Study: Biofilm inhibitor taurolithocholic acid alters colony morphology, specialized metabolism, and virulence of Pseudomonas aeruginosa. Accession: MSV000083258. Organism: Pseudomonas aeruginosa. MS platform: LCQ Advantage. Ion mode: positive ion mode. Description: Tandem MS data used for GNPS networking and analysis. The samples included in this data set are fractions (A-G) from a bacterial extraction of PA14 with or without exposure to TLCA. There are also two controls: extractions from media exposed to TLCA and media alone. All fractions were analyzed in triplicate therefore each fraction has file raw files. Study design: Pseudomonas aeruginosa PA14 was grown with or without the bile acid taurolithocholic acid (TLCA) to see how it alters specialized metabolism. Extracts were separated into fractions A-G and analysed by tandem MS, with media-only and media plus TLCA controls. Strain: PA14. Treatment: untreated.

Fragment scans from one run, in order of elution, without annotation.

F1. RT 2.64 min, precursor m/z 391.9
279.6 2.3
278.7 64.9
278.0 1.2
277.1 1.0
260.5 13.4
259.6 2.4
167.8 1.1
166.7 46.7
163.1 1.6
150.1 2.7
149.0 100.0
112.6 3.6

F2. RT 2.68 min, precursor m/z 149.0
149.1 3.7
135.5 2.6
134.5 23.0
130.9 2.2
130.2 9.4
129.6 14.5
120.8 8.8
116.7 100.0
102.6 4.9
101.9 19.3
88.4 3.2
72.6 3.2

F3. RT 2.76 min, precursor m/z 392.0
376.1 1.0
360.0 1.0
279.8 3.0
278.8 59.0
278.1 4.9
260.4 21.5
180.7 1.6
167.8 1.5
166.8 57.3
150.4 1.1
149.0 100.0
144.1 1.1
112.6 2.8

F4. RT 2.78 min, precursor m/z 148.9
149.0 4.0
134.6 98.4
130.9 18.7
129.8 18.2
120.5 5.7
119.7 4.1
116.7 100.0
102.8 3.5
101.7 9.3
72.7 8.4

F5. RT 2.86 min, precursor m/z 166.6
166.6 3.8
152.6 65.2
151.3 11.2
148.8 100.0
138.7 4.9
134.8 52.4
133.9 8.4
132.5 5.2
120.9 17.7
119.9 12.8
106.9 7.6
105.6 4.2
104.7 39.1

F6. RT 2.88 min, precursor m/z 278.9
260.5 4.9
256.8 6.0
252.9 43.3
244.0 6.9
234.1 3.1
232.9 2.2
216.8 4.3
206.6 2.0
204.7 57.3
203.9 15.1
198.7 4.4
166.5 29.8
162.4 2.4
148.8 100.0
144.1 8.8

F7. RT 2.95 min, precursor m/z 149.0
148.7 6.5
134.5 49.8
130.1 4.1
120.9 23.6
116.6 100.0
70.3 5.3

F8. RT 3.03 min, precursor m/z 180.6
166.6 12.3
165.5 7.7
162.8 100.0
152.5 2.3
148.6 22.6
147.6 20.1
133.6 6.6
130.8 3.3
121.6 6.2
104.9 2.4
97.2 7.8
86.7 3.0

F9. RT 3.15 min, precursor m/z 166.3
163.0 6.4
153.4 6.5
152.6 12.6
151.4 39.0
149.0 100.0
134.7 39.0
131.7 3.0
121.9 7.2
119.8 22.0
104.9 32.5

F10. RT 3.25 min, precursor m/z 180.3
166.3 8.4
165.4 15.4
162.9 100.0
162.1 43.8
149.8 13.9
148.8 36.0
133.1 5.5
122.9 16.2
104.9 4.5
67.7 9.9

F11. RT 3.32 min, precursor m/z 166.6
166.2 66.8
154.5 11.2
152.5 28.4
151.5 63.3
148.9 100.0
134.7 10.2
133.8 12.8
122.8 8.2
120.8 15.6
119.7 11.2
104.8 5.2

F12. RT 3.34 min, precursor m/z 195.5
195.2 29.5
180.4 47.4
179.6 11.0
176.9 14.8
168.8 4.6
166.8 7.7
163.7 100.0
162.7 90.0
150.7 10.0
114.8 4.6
67.6 5.0

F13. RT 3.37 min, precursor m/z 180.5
180.9 9.8
180.2 11.9
166.6 7.0
164.6 13.1
162.7 100.0
161.4 4.2
152.9 6.8
149.6 36.7
148.8 64.4
147.8 28.2
145.0 18.3
133.3 3.9
122.7 7.4
120.2 6.7
104.8 8.6
80.6 7.0

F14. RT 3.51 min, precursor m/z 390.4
390.5 9.6
388.5 2.3
374.4 6.4
373.0 35.4
372.2 9.5
357.9 1.5
340.8 5.3
332.6 11.4
322.7 4.3
278.7 63.7
277.8 10.1
266.1 12.7
260.8 8.8
223.0 9.8
197.0 4.3
166.9 22.3
149.0 100.0

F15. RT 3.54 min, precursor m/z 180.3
165.3 16.5
162.8 100.0
156.4 10.8
150.9 10.6
149.7 5.3
148.8 40.3
147.7 7.3
146.7 19.8
136.5 7.0
135.8 7.3
120.6 10.4
120.0 23.7
111.9 15.5
105.9 9.1

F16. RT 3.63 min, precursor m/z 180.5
166.6 13.6
165.4 15.2
164.5 2.9
162.9 100.0
152.2 3.3
151.5 8.7
148.8 17.0
147.4 10.2
126.6 5.3
122.9 6.9
119.9 3.6
111.0 2.5
108.0 4.7
104.8 17.7

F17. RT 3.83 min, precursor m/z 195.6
193.1 6.6
181.4 23.8
180.3 35.8
176.7 12.3
168.8 3.3
166.3 2.9
164.4 3.3
163.7 100.0
162.6 27.1
161.1 8.3
139.5 3.4
88.9 5.5
85.0 2.7
82.7 1.7
80.8 6.1
68.9 3.0

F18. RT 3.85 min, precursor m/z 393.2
373.7 27.1
366.7 100.0
364.4 31.8
320.1 10.2
313.0 36.9
302.7 56.3
281.0 6.6
279.8 65.8
278.8 31.5
277.8 22.1
275.0 3.1
266.0 16.2
261.4 5.3
259.2 25.4
258.0 14.4
218.7 7.2
167.7 41.1
166.8 32.4
151.2 34.6
150.0 41.9
149.0 72.1
145.6 8.0
112.5 21.5

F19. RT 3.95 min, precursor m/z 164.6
164.8 8.0
150.5 34.5
149.5 100.0
146.7 6.7
133.7 39.6
132.7 26.3
131.8 49.9
131.2 13.9
120.2 5.6
119.5 7.0
117.4 16.2
107.7 3.9
105.6 1.3
104.9 7.2
90.8 3.8
54.8 3.9

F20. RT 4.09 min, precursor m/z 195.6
195.7 4.3
181.3 50.3
180.3 27.9
179.0 17.1
174.2 6.6
172.4 11.5
166.8 13.9
163.8 100.0
163.0 18.8
161.9 12.4
152.7 7.8
150.9 8.2
137.9 3.1
132.7 2.4
120.1 11.2

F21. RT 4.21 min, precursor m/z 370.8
368.9 8.1
354.8 100.0
342.0 17.5
325.3 10.5
321.6 24.8
312.6 35.6
307.0 7.3
305.7 11.7
302.4 34.4
280.8 20.3
258.7 6.7
256.8 25.7
241.0 17.4

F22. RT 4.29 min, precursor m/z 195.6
195.9 7.5
192.6 6.8
191.5 3.3
181.5 9.0
180.6 21.6
178.8 15.8
177.0 12.9
166.9 2.4
163.8 100.0
162.9 54.2
159.6 3.3
132.9 5.9
118.0 5.4
88.9 2.9

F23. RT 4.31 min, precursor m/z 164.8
165.1 2.0
162.8 11.8
153.4 5.8
150.5 38.2
149.7 100.0
146.3 4.2
136.7 3.7
135.5 19.6
134.7 24.0
133.7 26.9
132.7 89.2
131.6 21.0
128.4 7.0
120.7 11.7
119.9 8.3
117.7 25.4
109.1 3.7
106.7 8.1
104.8 33.5

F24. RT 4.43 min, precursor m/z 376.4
365.4 76.0
362.7 64.1
361.3 72.7
359.1 31.3
357.9 96.4
348.8 90.9
343.8 47.0
330.7 35.7
307.2 29.7
262.9 68.7
245.2 43.8
191.0 100.0

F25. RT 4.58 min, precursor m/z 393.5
379.8 82.9
378.0 32.3
366.8 8.7
364.5 19.0
362.0 81.2
316.8 10.7
280.7 100.0
278.7 16.9
267.3 32.6
261.1 22.6
168.8 18.5
167.8 30.2
151.2 44.5
149.8 26.8
149.0 95.7

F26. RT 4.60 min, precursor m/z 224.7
225.0 26.2
214.5 7.6
211.9 10.9
210.6 8.8
209.7 4.3
208.0 39.8
206.9 100.0
197.6 2.2
195.1 7.2
193.9 26.5
192.7 29.8
178.0 12.3
164.4 11.5
162.7 4.2
139.8 9.0
124.0 7.9
104.8 14.6

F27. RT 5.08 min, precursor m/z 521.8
511.2 93.3
503.7 78.4
490.6 81.2
479.2 55.2
476.1 71.6
465.4 19.0
458.9 42.3
454.4 23.1
433.3 14.2
429.0 46.1
409.9 100.0
396.1 37.5
395.4 38.0
365.9 12.3
351.5 37.1
333.9 16.6
331.8 35.0
305.7 5.9
298.9 72.7
283.6 21.8
262.8 45.8

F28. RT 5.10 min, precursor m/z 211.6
211.9 23.7
201.4 15.0
197.6 42.2
195.7 16.2
193.7 12.6
181.9 13.4
179.7 25.8
176.0 5.5
169.9 5.1
150.7 14.6
148.9 100.0
133.0 10.1
126.8 14.8
125.0 10.2
102.0 9.7

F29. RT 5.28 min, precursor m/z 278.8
263.9 18.8
261.3 34.2
260.0 48.8
250.8 20.6
236.7 7.2
234.2 15.4
204.2 4.8
202.8 16.0
172.8 14.4
166.8 22.4
149.5 5.1
148.9 100.0
94.5 16.5

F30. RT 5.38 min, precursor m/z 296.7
296.9 20.9
282.3 93.5
280.9 100.0
278.9 54.1
272.0 50.2
267.0 27.6
260.8 9.2
252.0 30.5
236.4 20.1
208.0 36.0
181.8 42.1
124.6 30.9
